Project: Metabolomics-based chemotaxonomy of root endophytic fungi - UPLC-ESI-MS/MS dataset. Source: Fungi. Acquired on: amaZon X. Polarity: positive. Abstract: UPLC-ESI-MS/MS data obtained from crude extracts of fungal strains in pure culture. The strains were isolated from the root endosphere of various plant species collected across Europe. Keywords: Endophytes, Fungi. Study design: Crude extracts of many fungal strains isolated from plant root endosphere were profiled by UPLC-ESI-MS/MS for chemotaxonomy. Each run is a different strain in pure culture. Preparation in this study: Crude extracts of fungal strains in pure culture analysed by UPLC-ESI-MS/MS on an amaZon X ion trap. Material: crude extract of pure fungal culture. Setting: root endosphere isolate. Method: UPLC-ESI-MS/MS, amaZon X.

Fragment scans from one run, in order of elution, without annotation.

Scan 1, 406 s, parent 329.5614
DOMINANT: m/z 200.052
MAJOR: m/z 312.116 282.124 310.090
MINOR: m/z 113.139 283.083
TRACE: m/z 311.136 218.048 313.169 201.100

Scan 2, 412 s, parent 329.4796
DOMINANT: m/z 310.117
MAJOR: m/z 200.047 311.109
MINOR: m/z 282.130 312.118
TRACE: m/z 283.108

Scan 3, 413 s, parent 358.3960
DOMINANT: m/z 246.090
MAJOR: m/z 228.059
MINOR: m/z 247.082 315.130 301.043
TRACE: m/z 229.152 113.088

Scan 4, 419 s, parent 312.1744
DOMINANT: m/z 294.137 282.154
MINOR: m/z 200.061 295.152 283.107 254.117 188.073 292.091 228.086
TRACE: m/z 214.078

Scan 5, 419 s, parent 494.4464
DOMINANT: m/z 322.104 476.154 364.113 328.097
MAJOR: m/z 216.050 323.111 477.193 458.139 434.179
MINOR: m/z 365.087

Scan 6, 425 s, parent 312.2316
DOMINANT: m/z 294.127 282.108
MAJOR: m/z 292.129 200.043
MINOR: m/z 295.108 188.052 283.145 293.156 214.067 254.053

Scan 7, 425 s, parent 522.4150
DOMINANT: m/z 410.110
MINOR: m/z 411.102 310.137 216.025

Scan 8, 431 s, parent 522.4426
DOMINANT: m/z 410.109
MAJOR: m/z 411.127
MINOR: m/z 505.225 216.020 493.150 394.055 504.155 494.077 503.186 310.107

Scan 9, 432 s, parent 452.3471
DOMINANT: m/z 304.076
MAJOR: m/z 305.053
MINOR: m/z 434.138
TRACE: m/z 328.095 306.123

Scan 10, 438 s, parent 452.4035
DOMINANT: m/z 304.078
MAJOR: m/z 305.098 434.119
MINOR: m/z 340.086 435.234
TRACE: m/z 341.058 433.188 322.008 328.079 312.058

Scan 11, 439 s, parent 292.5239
DOMINANT: m/z 274.068
MAJOR: m/z 199.991 258.960 273.057 250.117
MINOR: m/z 275.075 187.076 158.043 125.147 233.227

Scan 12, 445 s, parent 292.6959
DOMINANT: m/z 273.164 274.103 199.994
MAJOR: m/z 163.178 223.113 246.097 269.022 274.925 229.097 221.077

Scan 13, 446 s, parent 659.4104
DOMINANT: m/z 545.276 547.324 529.314
MAJOR: m/z 527.293 546.264 310.102 641.174 511.307 639.320 642.166

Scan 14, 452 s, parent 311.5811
DOMINANT: m/z 292.096
MAJOR: m/z 294.086 293.102
MINOR: m/z 188.060 268.061
TRACE: m/z 190.097 276.155

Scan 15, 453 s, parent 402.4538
DOMINANT: m/z 290.081
MAJOR: m/z 216.034
MINOR: m/z 291.058 310.083
TRACE: m/z 217.065

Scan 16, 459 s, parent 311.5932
DOMINANT: m/z 294.106
MAJOR: m/z 188.065 292.100 200.052
MINOR: m/z 276.116 190.051 120.114 293.115 158.039 249.139

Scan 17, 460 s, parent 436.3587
DOMINANT: m/z 326.082
MAJOR: m/z 200.043
MINOR: m/z 324.132 188.072 420.148

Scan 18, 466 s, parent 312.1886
DOMINANT: m/z 294.106 292.104
MAJOR: m/z 200.070 188.082 293.099
MINOR: m/z 295.146 238.038 190.083 282.175 232.041

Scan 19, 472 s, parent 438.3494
DOMINANT: m/z 326.079
MINOR: m/z 327.072 421.149 420.233 200.097
TRACE: m/z 419.183 294.056 422.179 328.138

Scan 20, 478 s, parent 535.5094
DOMINANT: m/z 413.251 517.241 499.280 431.273
MAJOR: m/z 518.269 414.242 481.261 500.291
MINOR: m/z 439.288 395.298

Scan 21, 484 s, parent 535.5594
DOMINANT: m/z 517.284 431.267 499.276
MAJOR: m/z 413.256 500.291 518.276
MINOR: m/z 432.239 481.251 414.308 516.397

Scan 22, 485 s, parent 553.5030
DOMINANT: m/z 535.226 517.319 431.285 499.285
MAJOR: m/z 518.284 500.248 432.241
MINOR: m/z 301.082 536.260 449.239

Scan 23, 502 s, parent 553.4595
DOMINANT: m/z 535.248 301.097 505.252 431.291
MAJOR: m/z 247.059 197.068 517.233 499.204 449.245 401.199

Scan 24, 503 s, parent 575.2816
DOMINANT: m/z 557.272
MAJOR: m/z 558.238
MINOR: m/z 539.272 471.251 305.054 322.088 559.204 323.086 304.002 540.301

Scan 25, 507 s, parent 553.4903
DOMINANT: m/z 535.257 301.052 449.266
MAJOR: m/z 517.273 197.039 401.290 505.252 247.057 431.219 229.058

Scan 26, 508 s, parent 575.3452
DOMINANT: m/z 557.246
MAJOR: m/z 558.246 471.269
MINOR: m/z 539.271 556.305 305.082 559.208 555.284 472.291 322.047

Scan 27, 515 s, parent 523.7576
DOMINANT: m/z 505.277
MAJOR: m/z 506.273 231.042 487.299
MINOR: m/z 488.290 507.275 213.077 469.247 451.294 389.229

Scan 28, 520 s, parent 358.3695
DOMINANT: m/z 312.127 200.055
MINOR: m/z 313.113 201.024

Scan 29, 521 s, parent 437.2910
DOMINANT: m/z 324.104
MINOR: m/z 325.093 326.092 199.992 303.081 323.100

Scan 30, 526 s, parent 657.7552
DOMINANT: m/z 545.310
MAJOR: m/z 546.236 310.143
MINOR: m/z 527.275 312.195 200.050 547.315
TRACE: m/z 311.163 528.288 348.266

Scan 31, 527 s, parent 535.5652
DOMINANT: m/z 517.275 499.257 487.300
MAJOR: m/z 518.271 500.290 488.308 469.332 265.071
MINOR: m/z 516.244 283.028

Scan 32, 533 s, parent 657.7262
DOMINANT: m/z 545.267
MAJOR: m/z 546.252 310.094
MINOR: m/z 544.328 312.246 527.360 547.241 311.216 639.355
TRACE: m/z 328.235

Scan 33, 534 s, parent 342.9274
DOMINANT: m/z 238.081 310.106
MINOR: m/z 239.073 311.093
TRACE: m/z 309.276 127.164

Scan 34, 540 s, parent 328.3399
DOMINANT: m/z 216.036 113.134
MINOR: m/z 217.046
TRACE: m/z 310.188 114.107

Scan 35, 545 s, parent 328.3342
DOMINANT: m/z 216.035 113.131
MINOR: m/z 217.061 114.092

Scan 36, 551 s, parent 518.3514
DOMINANT: m/z 499.270 500.264
MAJOR: m/z 501.237 481.293 184.042
MINOR: m/z 482.266 413.223
TRACE: m/z 406.088 498.315 483.192

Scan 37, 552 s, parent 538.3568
DOMINANT: m/z 426.191
MAJOR: m/z 428.190 256.051 427.176
MINOR: m/z 520.272 521.243 519.277 518.316 481.119 408.144

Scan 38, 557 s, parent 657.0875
DOMINANT: m/z 545.301
MAJOR: m/z 310.162 637.350 546.269
MINOR: m/z 638.302 200.091 202.060 527.282 282.134 328.151

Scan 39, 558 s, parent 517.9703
DOMINANT: m/z 500.292
MAJOR: m/z 499.269 501.277
MINOR: m/z 184.053 498.303 413.247 481.233 226.079 405.191 484.200

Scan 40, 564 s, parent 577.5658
DOMINANT: m/z 466.228
MAJOR: m/z 467.232
MINOR: m/z 310.135 559.281 319.142 558.216 541.204
TRACE: m/z 560.218 473.284 561.284

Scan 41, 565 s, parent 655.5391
DOMINANT: m/z 545.286 637.328 310.148 638.275
MAJOR: m/z 525.229 507.268 636.183
MINOR: m/z 619.296 620.342 637.025

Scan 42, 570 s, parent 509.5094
DOMINANT: m/z 301.080 197.045
MAJOR: m/z 405.254 247.111 265.049 473.312 387.246 229.058 491.243
MINOR: m/z 283.056

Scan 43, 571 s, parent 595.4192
DOMINANT: m/z 301.100 413.232 517.293 481.248 499.269
MAJOR: m/z 535.200 265.042 559.300 482.261 541.234

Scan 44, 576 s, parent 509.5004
DOMINANT: m/z 301.080 197.062 405.257
MAJOR: m/z 229.066 473.289 247.074 265.081 491.256 387.204 283.121

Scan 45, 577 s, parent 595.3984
DOMINANT: m/z 387.217 438.189 437.182 577.188
MAJOR: m/z 388.220 535.212 413.240 301.026 578.268 473.291

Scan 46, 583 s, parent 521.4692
DOMINANT: m/z 287.056 183.035 417.251
MAJOR: m/z 485.217 251.069 399.215 233.072 503.231
MINOR: m/z 467.272 418.255

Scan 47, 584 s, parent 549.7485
DOMINANT: m/z 505.276 487.292
MAJOR: m/z 461.228 433.266 506.308 279.127 393.174 343.153 420.228 317.073

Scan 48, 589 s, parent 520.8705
DOMINANT: m/z 415.259 483.257 502.271
MAJOR: m/z 397.293 501.241 416.229 484.284 398.246
MINOR: m/z 465.272 423.256

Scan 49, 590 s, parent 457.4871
DOMINANT: m/z 344.092 232.023 398.301
MAJOR: m/z 380.318
MINOR: m/z 345.091 326.123 158.131 438.214 399.329 202.150

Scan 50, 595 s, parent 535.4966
DOMINANT: m/z 301.063 197.070
MAJOR: m/z 431.283 499.252 247.068 265.079 229.080 517.243 413.261
MINOR: m/z 283.054

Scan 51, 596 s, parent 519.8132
DOMINANT: m/z 415.269 483.248 501.252
MAJOR: m/z 397.207 416.266 502.318 500.249 465.284 414.240 484.283

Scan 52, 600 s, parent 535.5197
DOMINANT: m/z 301.035 197.075
MAJOR: m/z 265.052 247.042 229.074 431.259 499.271 517.224 283.082 413.198

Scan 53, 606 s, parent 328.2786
DOMINANT: m/z 113.093
MAJOR: m/z 216.053
MINOR: m/z 294.104 111.102 309.286 295.092 283.167 311.106
TRACE: m/z 114.101 306.104

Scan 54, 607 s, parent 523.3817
DOMINANT: m/z 419.272 287.061 505.249 183.060 301.073
MAJOR: m/z 487.282 401.266 197.058 247.097 251.067

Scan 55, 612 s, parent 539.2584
DOMINANT: m/z 401.246 303.078 419.251 443.255 207.057
MAJOR: m/z 521.222 237.168 503.223 473.265 183.086

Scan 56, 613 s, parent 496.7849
DOMINANT: m/z 478.313
MAJOR: m/z 184.049 479.317
MINOR: m/z 480.263
TRACE: m/z 418.214

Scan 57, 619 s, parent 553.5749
DOMINANT: m/z 317.086 433.293 487.293
MAJOR: m/z 535.227 457.238 415.230 499.264 517.234 299.072 197.059

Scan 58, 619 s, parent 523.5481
DOMINANT: m/z 287.099 419.263 183.092
MAJOR: m/z 251.058 487.255 401.257 505.236 233.071 420.242
MINOR: m/z 402.230

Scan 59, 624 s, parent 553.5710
DOMINANT: m/z 317.086 415.279 457.281 433.288
MAJOR: m/z 535.204 221.089 499.284 487.253 416.264 299.067

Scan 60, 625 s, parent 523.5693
DOMINANT: m/z 287.066 183.054
MAJOR: m/z 419.224 504.339 251.080 233.081 505.287
MINOR: m/z 401.272 237.176 184.038
